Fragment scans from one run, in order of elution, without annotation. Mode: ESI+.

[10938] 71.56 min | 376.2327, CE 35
m/z 109.0209; rel 254
m/z 150.8445; rel 135
m/z 167.1210; rel 130
m/z 230.9462; rel 196
m/z 283.2624; rel 135
m/z 298.8585; rel 109
m/z 304.1968; rel 159
m/z 340.9244; rel 296
m/z 358.2132; rel 707
m/z 358.9750; rel 999

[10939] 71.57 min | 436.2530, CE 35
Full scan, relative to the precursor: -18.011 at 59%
m/z 139.0598; rel 171
m/z 176.0063; rel 128
m/z 266.8740; rel 124
m/z 268.0887; rel 185
m/z 376.1062; rel 195
m/z 394.7132; rel 244
m/z 399.8907; rel 299
m/z 417.2712; rel 266
m/z 418.1806; rel 999
m/z 419.0667; rel 907

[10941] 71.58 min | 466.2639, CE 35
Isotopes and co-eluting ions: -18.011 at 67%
m/z 165.1226; rel 272
m/z 248.1833; rel 362
m/z 353.8265; rel 356
m/z 392.3322; rel 303
m/z 408.3423; rel 287
m/z 409.3272; rel 246
m/z 420.1844; rel 299
m/z 431.2144; rel 264
m/z 448.2070; rel 999
m/z 449.2103; rel 449

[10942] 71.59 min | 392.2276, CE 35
m/z 123.0830; rel 61
m/z 148.9478; rel 999
m/z 149.9761; rel 299
m/z 167.0009; rel 249
m/z 168.0221; rel 102
m/z 261.0086; rel 62
m/z 263.1836; rel 62
m/z 278.9840; rel 149
m/z 280.0006; rel 86
m/z 374.2874; rel 354

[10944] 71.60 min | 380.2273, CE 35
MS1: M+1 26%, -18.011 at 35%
m/z 122.8779; rel 96
m/z 250.9557; rel 132
m/z 278.1917; rel 106
m/z 302.0318; rel 141
m/z 332.3235; rel 142
m/z 334.0108; rel 273
m/z 344.4257; rel 119
m/z 345.1098; rel 121
m/z 362.1434; rel 999
m/z 363.1159; rel 310

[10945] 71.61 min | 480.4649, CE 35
m/z 237.0191; rel 129
m/z 340.3159; rel 134
m/z 406.4164; rel 207
m/z 408.8660; rel 205
m/z 420.2627; rel 119
m/z 434.1291; rel 250
m/z 439.1049; rel 304
m/z 462.3844; rel 706
m/z 463.2418; rel 999
m/z 466.8616; rel 117

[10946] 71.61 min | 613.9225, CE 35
m/z 197.1117; rel 439
m/z 253.2016; rel 392
m/z 325.1702; rel 885
m/z 366.7847; rel 619
m/z 425.2178; rel 828
m/z 441.3360; rel 928
m/z 525.4536; rel 999
m/z 552.9138; rel 554
m/z 596.2894; rel 451
m/z 604.6152; rel 643

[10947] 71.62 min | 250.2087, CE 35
m/z 115.0555; rel 198
m/z 116.0303; rel 262
m/z 116.8365; rel 133
m/z 117.9921; rel 111
m/z 145.1231; rel 114
m/z 174.0705; rel 999
m/z 176.1599; rel 136
m/z 204.1590; rel 259
m/z 232.0384; rel 459
m/z 233.0737; rel 195

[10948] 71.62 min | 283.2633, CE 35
m/z 95.0508; rel 263
m/z 109.0865; rel 246
m/z 121.0386; rel 153
m/z 135.0753; rel 185
m/z 149.0827; rel 167
m/z 177.1204; rel 130
m/z 195.0777; rel 115
m/z 247.2713; rel 304
m/z 265.1387; rel 999
m/z 267.1573; rel 229

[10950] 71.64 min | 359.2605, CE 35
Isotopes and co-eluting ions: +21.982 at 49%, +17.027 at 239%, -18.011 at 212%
m/z 122.9724; rel 24
m/z 146.9963; rel 26
m/z 149.1642; rel 29
m/z 271.1407; rel 45
m/z 309.6820; rel 36
m/z 313.0113; rel 74
m/z 323.1897; rel 101
m/z 324.0089; rel 31
m/z 341.1244; rel 999
m/z 341.9724; rel 98

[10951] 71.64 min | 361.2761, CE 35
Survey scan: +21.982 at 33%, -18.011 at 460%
m/z 169.0039; rel 68
m/z 209.2642; rel 67
m/z 261.3186; rel 115
m/z 303.3062; rel 44
m/z 314.7081; rel 65
m/z 319.1641; rel 41
m/z 325.1304; rel 180
m/z 326.9039; rel 43
m/z 333.1326; rel 49
m/z 343.2610; rel 999

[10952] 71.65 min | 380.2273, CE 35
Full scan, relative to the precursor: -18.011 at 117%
m/z 148.8644; rel 74
m/z 232.9221; rel 77
m/z 320.1047; rel 370
m/z 334.3563; rel 70
m/z 335.2059; rel 96
m/z 339.0590; rel 75
m/z 344.7830; rel 147
m/z 352.0345; rel 82
m/z 362.3009; rel 999
m/z 374.8106; rel 138

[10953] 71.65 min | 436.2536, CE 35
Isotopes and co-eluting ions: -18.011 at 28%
m/z 167.1895; rel 94
m/z 312.7097; rel 177
m/z 350.3998; rel 95
m/z 376.1263; rel 269
m/z 378.1488; rel 143
m/z 379.3619; rel 109
m/z 400.1200; rel 155
m/z 401.1826; rel 297
m/z 417.5108; rel 382
m/z 418.4675; rel 999

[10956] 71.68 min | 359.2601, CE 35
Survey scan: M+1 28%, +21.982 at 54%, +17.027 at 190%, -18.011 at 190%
m/z 137.1069; rel 52
m/z 211.2556; rel 59
m/z 247.2790; rel 65
m/z 285.1358; rel 50
m/z 296.2863; rel 52
m/z 313.1810; rel 54
m/z 323.0490; rel 59
m/z 341.2406; rel 999
m/z 342.1739; rel 78
m/z 343.1323; rel 71

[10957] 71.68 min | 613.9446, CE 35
m/z 323.3047; rel 515
m/z 376.3178; rel 344
m/z 423.5201; rel 999
m/z 523.4700; rel 358
m/z 539.3108; rel 333
m/z 567.1223; rel 374
m/z 573.1695; rel 590
m/z 594.3472; rel 613
m/z 595.3540; rel 468
m/z 596.4645; rel 706

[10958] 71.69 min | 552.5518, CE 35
m/z 354.0130; rel 361
m/z 377.1012; rel 302
m/z 395.2886; rel 553
m/z 413.9031; rel 535
m/z 473.3111; rel 621
m/z 507.3215; rel 300
m/z 513.3810; rel 305
m/z 534.3521; rel 999
m/z 535.0690; rel 671
m/z 540.1397; rel 543

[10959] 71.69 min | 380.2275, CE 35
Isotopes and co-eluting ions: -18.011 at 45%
m/z 141.0343; rel 102
m/z 151.9992; rel 129
m/z 223.2050; rel 88
m/z 231.0435; rel 104
m/z 257.2632; rel 86
m/z 322.1718; rel 297
m/z 362.1364; rel 999
m/z 362.8055; rel 434
m/z 363.4333; rel 290
m/z 371.0919; rel 124

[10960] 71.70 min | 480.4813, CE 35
m/z 257.2379; rel 126
m/z 350.7070; rel 92
m/z 362.2979; rel 100
m/z 392.1978; rel 85
m/z 420.4760; rel 90
m/z 422.4276; rel 200
m/z 434.3706; rel 104
m/z 444.9561; rel 125
m/z 462.1371; rel 352
m/z 463.1069; rel 999

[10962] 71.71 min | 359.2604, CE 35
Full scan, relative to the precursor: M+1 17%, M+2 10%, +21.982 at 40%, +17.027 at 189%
m/z 171.1938; rel 34
m/z 251.0514; rel 92
m/z 273.2593; rel 43
m/z 276.0944; rel 24
m/z 286.0008; rel 29
m/z 305.0821; rel 23
m/z 313.3634; rel 24
m/z 323.2544; rel 106
m/z 341.2458; rel 999
m/z 342.2054; rel 38

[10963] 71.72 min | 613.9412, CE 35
m/z 327.2925; rel 762
m/z 343.2792; rel 657
m/z 351.0234; rel 687
m/z 381.3739; rel 677
m/z 397.4478; rel 647
m/z 414.4416; rel 704
m/z 540.3885; rel 682
m/z 553.3580; rel 839
m/z 595.2667; rel 999
m/z 596.4160; rel 834

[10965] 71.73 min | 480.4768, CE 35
m/z 266.1541; rel 58
m/z 420.2234; rel 75
m/z 421.2032; rel 102
m/z 422.1952; rel 96
m/z 423.0751; rel 62
m/z 434.4548; rel 65
m/z 439.0902; rel 90
m/z 454.3207; rel 50
m/z 461.8714; rel 360
m/z 462.9011; rel 999

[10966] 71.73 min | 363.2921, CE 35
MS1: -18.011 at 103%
m/z 139.1243; rel 73
m/z 250.2361; rel 94
m/z 265.0970; rel 94
m/z 305.2825; rel 162
m/z 317.1227; rel 268
m/z 327.0502; rel 225
m/z 331.1549; rel 114
m/z 335.1630; rel 92
m/z 345.2886; rel 999
m/z 361.0673; rel 81

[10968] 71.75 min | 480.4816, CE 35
m/z 253.2461; rel 421
m/z 308.3495; rel 333
m/z 400.7610; rel 306
m/z 420.1837; rel 286
m/z 421.3046; rel 770
m/z 423.3338; rel 393
m/z 435.5186; rel 421
m/z 444.8055; rel 463
m/z 462.3845; rel 999
m/z 463.3423; rel 813

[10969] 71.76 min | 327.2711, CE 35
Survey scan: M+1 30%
m/z 136.9199; rel 62
m/z 177.0364; rel 70
m/z 186.8499; rel 63
m/z 250.9290; rel 140
m/z 252.9763; rel 327
m/z 255.1912; rel 196
m/z 283.1171; rel 60
m/z 287.7591; rel 91
m/z 297.2400; rel 75
m/z 311.1701; rel 999

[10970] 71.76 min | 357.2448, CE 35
m/z 209.1914; rel 26
m/z 212.9766; rel 34
m/z 225.2318; rel 30
m/z 258.9647; rel 28
m/z 282.9994; rel 40
m/z 311.1392; rel 27
m/z 316.1204; rel 49
m/z 337.1503; rel 33
m/z 339.2241; rel 999

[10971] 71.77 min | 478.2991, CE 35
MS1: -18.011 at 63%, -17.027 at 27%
m/z 220.1092; rel 173
m/z 270.1885; rel 197
m/z 318.2100; rel 189
m/z 327.7294; rel 443
m/z 414.9119; rel 176
m/z 437.2058; rel 196
m/z 442.5107; rel 653
m/z 459.5550; rel 163
m/z 460.4713; rel 999
m/z 461.3711; rel 544

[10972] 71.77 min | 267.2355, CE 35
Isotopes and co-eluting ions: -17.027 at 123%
m/z 122.9441; rel 282
m/z 148.9424; rel 138
m/z 169.0449; rel 236
m/z 206.9004; rel 143
m/z 209.1962; rel 273
m/z 221.0102; rel 168
m/z 231.0596; rel 144
m/z 249.1119; rel 999
m/z 250.1002; rel 219
m/z 250.9710; rel 141

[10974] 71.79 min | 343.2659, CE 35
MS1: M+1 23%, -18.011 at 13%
m/z 307.2989; rel 31
m/z 325.2265; rel 999

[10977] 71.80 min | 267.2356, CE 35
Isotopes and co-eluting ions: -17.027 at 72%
m/z 94.9254; rel 286
m/z 96.9773; rel 160
m/z 122.9925; rel 128
m/z 169.1254; rel 272
m/z 203.1620; rel 122
m/z 209.0498; rel 448
m/z 231.2282; rel 290
m/z 249.1375; rel 999
m/z 250.0963; rel 175
m/z 251.1142; rel 129

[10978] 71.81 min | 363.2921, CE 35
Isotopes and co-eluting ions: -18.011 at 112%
m/z 237.2787; rel 155
m/z 263.1695; rel 164
m/z 275.3319; rel 128
m/z 285.3333; rel 242
m/z 305.2566; rel 478
m/z 317.3238; rel 180
m/z 318.2276; rel 245
m/z 319.0721; rel 135
m/z 327.1854; rel 328
m/z 345.2559; rel 999

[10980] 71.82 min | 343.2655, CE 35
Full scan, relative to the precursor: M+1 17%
m/z 247.2193; rel 23
m/z 307.3289; rel 37
m/z 325.2333; rel 999

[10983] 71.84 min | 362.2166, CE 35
m/z 113.0614; rel 336
m/z 227.0732; rel 233
m/z 269.2386; rel 367
m/z 291.0049; rel 358
m/z 313.2061; rel 918
m/z 326.3268; rel 279
m/z 331.2733; rel 719
m/z 344.3867; rel 553
m/z 345.1898; rel 999
m/z 352.9856; rel 246

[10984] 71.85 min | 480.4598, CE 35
m/z 162.8849; rel 137
m/z 321.1699; rel 210
m/z 365.3097; rel 373
m/z 427.3631; rel 189
m/z 429.2076; rel 184
m/z 435.3062; rel 299
m/z 438.9969; rel 164
m/z 459.8168; rel 189
m/z 462.1862; rel 999
m/z 463.1165; rel 691

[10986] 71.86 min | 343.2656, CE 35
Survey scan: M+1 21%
m/z 307.2332; rel 38
m/z 325.2495; rel 999

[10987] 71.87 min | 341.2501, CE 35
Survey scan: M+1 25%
m/z 121.0522; rel 22
m/z 123.0235; rel 23
m/z 135.0547; rel 37
m/z 147.0512; rel 24
m/z 149.0413; rel 22
m/z 160.9382; rel 22
m/z 299.2964; rel 25
m/z 305.2570; rel 39
m/z 323.2187; rel 999

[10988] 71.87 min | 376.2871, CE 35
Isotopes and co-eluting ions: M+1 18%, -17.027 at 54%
m/z 137.0442; rel 119
m/z 221.1611; rel 190
m/z 293.0593; rel 234
m/z 317.1953; rel 172
m/z 340.1281; rel 142
m/z 341.1133; rel 579
m/z 344.9772; rel 287
m/z 358.0971; rel 661
m/z 359.2645; rel 999
m/z 367.3212; rel 173

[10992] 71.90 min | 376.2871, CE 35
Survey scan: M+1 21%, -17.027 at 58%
m/z 123.0834; rel 128
m/z 194.9945; rel 153
m/z 315.9268; rel 125
m/z 327.3571; rel 152
m/z 330.3409; rel 285
m/z 331.2062; rel 95
m/z 340.3999; rel 515
m/z 341.3293; rel 394
m/z 358.1996; rel 999
m/z 359.2129; rel 593

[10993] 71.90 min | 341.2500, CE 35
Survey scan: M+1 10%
m/z 121.0470; rel 35
m/z 135.0993; rel 39
m/z 146.9424; rel 21
m/z 149.1398; rel 20
m/z 247.2328; rel 39
m/z 305.3035; rel 22
m/z 323.2418; rel 999

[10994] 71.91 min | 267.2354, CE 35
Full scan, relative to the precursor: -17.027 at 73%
m/z 109.0282; rel 122
m/z 121.0638; rel 155
m/z 123.0964; rel 151
m/z 168.9561; rel 154
m/z 209.1763; rel 228
m/z 225.1953; rel 92
m/z 231.1438; rel 200
m/z 249.1084; rel 999
m/z 250.1218; rel 125
m/z 251.1379; rel 102

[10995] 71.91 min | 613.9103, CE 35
m/z 323.3931; rel 861
m/z 326.2640; rel 551
m/z 335.1202; rel 479
m/z 383.4487; rel 762
m/z 387.7269; rel 715
m/z 411.0649; rel 565
m/z 553.9267; rel 885
m/z 574.5593; rel 571
m/z 595.1639; rel 938
m/z 596.0563; rel 999

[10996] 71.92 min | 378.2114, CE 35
m/z 121.1120; rel 152
m/z 125.0769; rel 129
m/z 157.0021; rel 139
m/z 169.1144; rel 100
m/z 223.1823; rel 135
m/z 250.1707; rel 243
m/z 307.3190; rel 146
m/z 332.1405; rel 156
m/z 360.3121; rel 999
m/z 361.1313; rel 383

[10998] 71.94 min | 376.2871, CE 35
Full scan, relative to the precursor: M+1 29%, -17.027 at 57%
m/z 169.0894; rel 114
m/z 171.1451; rel 125
m/z 254.2280; rel 117
m/z 272.1827; rel 184
m/z 297.9895; rel 125
m/z 319.3328; rel 127
m/z 330.3133; rel 209
m/z 341.0983; rel 129
m/z 358.2342; rel 999
m/z 359.2176; rel 637

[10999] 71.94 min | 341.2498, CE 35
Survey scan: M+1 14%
m/z 120.9766; rel 30
m/z 135.0470; rel 40
m/z 149.1329; rel 33
m/z 245.1581; rel 23
m/z 247.3086; rel 33
m/z 305.3195; rel 36
m/z 323.2056; rel 999

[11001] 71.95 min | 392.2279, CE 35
m/z 149.0231; rel 999
m/z 149.9900; rel 709
m/z 167.0062; rel 239
m/z 233.2521; rel 112
m/z 251.2223; rel 73
m/z 278.8539; rel 108
m/z 280.1717; rel 76
m/z 328.9971; rel 77
m/z 374.3881; rel 339
m/z 375.2183; rel 155

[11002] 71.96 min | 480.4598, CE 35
m/z 293.3207; rel 146
m/z 392.1433; rel 225
m/z 422.2437; rel 387
m/z 429.1996; rel 166
m/z 435.2487; rel 137
m/z 445.0068; rel 182
m/z 449.1717; rel 131
m/z 456.5110; rel 117
m/z 462.3753; rel 999
m/z 463.2093; rel 696

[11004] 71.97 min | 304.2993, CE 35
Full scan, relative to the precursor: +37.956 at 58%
m/z 90.9827; rel 999
m/z 113.0049; rel 85
m/z 135.8732; rel 59
m/z 211.2167; rel 134
m/z 226.9714; rel 148
m/z 248.0355; rel 91
m/z 262.8794; rel 273
m/z 280.7605; rel 94
m/z 286.1298; rel 304
m/z 287.0847; rel 677

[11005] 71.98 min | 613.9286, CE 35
m/z 251.2330; rel 585
m/z 255.1860; rel 468
m/z 382.3502; rel 668
m/z 393.3068; rel 427
m/z 405.4147; rel 607
m/z 466.7961; rel 424
m/z 481.3760; rel 641
m/z 539.3885; rel 416
m/z 553.4496; rel 718
m/z 596.4070; rel 999

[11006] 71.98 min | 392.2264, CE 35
m/z 148.9130; rel 999
m/z 149.9335; rel 514
m/z 166.8626; rel 400
m/z 167.9431; rel 204
m/z 280.0497; rel 310
m/z 343.2348; rel 147
m/z 346.8937; rel 109
m/z 356.9452; rel 162
m/z 374.3074; rel 397
m/z 375.1132; rel 266

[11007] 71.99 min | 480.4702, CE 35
m/z 291.2635; rel 153
m/z 325.3748; rel 180
m/z 376.2310; rel 139
m/z 392.3910; rel 339
m/z 423.3396; rel 234
m/z 439.1808; rel 133
m/z 444.1098; rel 294
m/z 445.0634; rel 224
m/z 462.1846; rel 999
m/z 463.0711; rel 537

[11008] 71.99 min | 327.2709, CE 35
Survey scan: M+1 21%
m/z 174.9691; rel 115
m/z 181.1563; rel 152
m/z 250.9597; rel 223
m/z 252.9330; rel 393
m/z 255.0424; rel 275
m/z 283.0641; rel 122
m/z 287.7255; rel 95
m/z 297.3106; rel 164
m/z 310.7075; rel 189
m/z 311.3197; rel 999

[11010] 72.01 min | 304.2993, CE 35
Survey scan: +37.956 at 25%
m/z 91.0524; rel 138
m/z 212.1729; rel 999
m/z 269.1097; rel 21
m/z 286.2450; rel 32
m/z 287.0915; rel 76

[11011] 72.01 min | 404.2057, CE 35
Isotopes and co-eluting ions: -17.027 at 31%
m/z 153.0628; rel 190
m/z 251.1748; rel 197
m/z 327.1100; rel 135
m/z 337.1263; rel 232
m/z 341.0785; rel 223
m/z 341.8454; rel 301
m/z 358.6516; rel 252
m/z 359.3971; rel 314
m/z 373.2602; rel 187
m/z 387.3016; rel 999

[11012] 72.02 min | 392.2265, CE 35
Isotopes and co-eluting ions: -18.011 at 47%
m/z 148.9856; rel 999
m/z 149.9967; rel 491
m/z 157.0216; rel 69
m/z 166.9779; rel 169
m/z 278.8824; rel 186
m/z 279.8841; rel 220
m/z 340.8532; rel 68
m/z 343.2697; rel 96
m/z 374.2929; rel 243
m/z 375.0843; rel 62

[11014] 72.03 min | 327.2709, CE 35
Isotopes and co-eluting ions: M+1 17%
m/z 174.9141; rel 79
m/z 197.2013; rel 51
m/z 241.0233; rel 56
m/z 251.0418; rel 234
m/z 252.9706; rel 278
m/z 255.1182; rel 160
m/z 269.2921; rel 75
m/z 292.9485; rel 52
m/z 297.2217; rel 116
m/z 311.1271; rel 999

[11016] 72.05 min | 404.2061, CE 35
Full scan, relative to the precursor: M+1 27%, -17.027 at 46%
m/z 330.2064; rel 53
m/z 341.3269; rel 293
m/z 355.2268; rel 303
m/z 358.4017; rel 103
m/z 359.1860; rel 107
m/z 360.3902; rel 67
m/z 369.0174; rel 127
m/z 385.2433; rel 107
m/z 386.4052; rel 279
m/z 387.0929; rel 999

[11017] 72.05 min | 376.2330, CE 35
m/z 114.9880; rel 237
m/z 293.2984; rel 183
m/z 327.2488; rel 286
m/z 328.6520; rel 179
m/z 334.9248; rel 345
m/z 341.1017; rel 308
m/z 352.7811; rel 173
m/z 358.3230; rel 599
m/z 359.2000; rel 999
m/z 367.4378; rel 402

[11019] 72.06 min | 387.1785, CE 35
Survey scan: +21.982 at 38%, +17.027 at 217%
m/z 118.9741; rel 319
m/z 126.9040; rel 447
m/z 255.2274; rel 528
m/z 263.0326; rel 698
m/z 265.0607; rel 351
m/z 281.1320; rel 999
m/z 341.2949; rel 466
m/z 351.3682; rel 312
m/z 352.0847; rel 505
m/z 369.4071; rel 802

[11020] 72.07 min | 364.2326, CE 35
m/z 186.1514; rel 114
m/z 250.9157; rel 135
m/z 302.1302; rel 127
m/z 302.7734; rel 87
m/z 309.1354; rel 81
m/z 318.3357; rel 113
m/z 322.7672; rel 86
m/z 328.2226; rel 192
m/z 346.2447; rel 999
m/z 347.3156; rel 389

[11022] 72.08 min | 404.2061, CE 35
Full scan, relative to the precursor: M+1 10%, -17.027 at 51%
m/z 327.1691; rel 38
m/z 341.2760; rel 78
m/z 355.2526; rel 52
m/z 385.7606; rel 56
m/z 387.0042; rel 999

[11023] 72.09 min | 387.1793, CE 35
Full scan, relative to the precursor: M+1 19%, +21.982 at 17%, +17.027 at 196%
m/z 119.0817; rel 562
m/z 126.9084; rel 263
m/z 223.1438; rel 129
m/z 233.0519; rel 247
m/z 255.1714; rel 360
m/z 263.2272; rel 369
m/z 265.0216; rel 260
m/z 281.0052; rel 999
m/z 340.8335; rel 162
m/z 369.2795; rel 719

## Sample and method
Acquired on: LTQ-FT (Thermo Fisher Scientific)
Sample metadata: blank or medium control
Project: LC-MS analysis of parsley
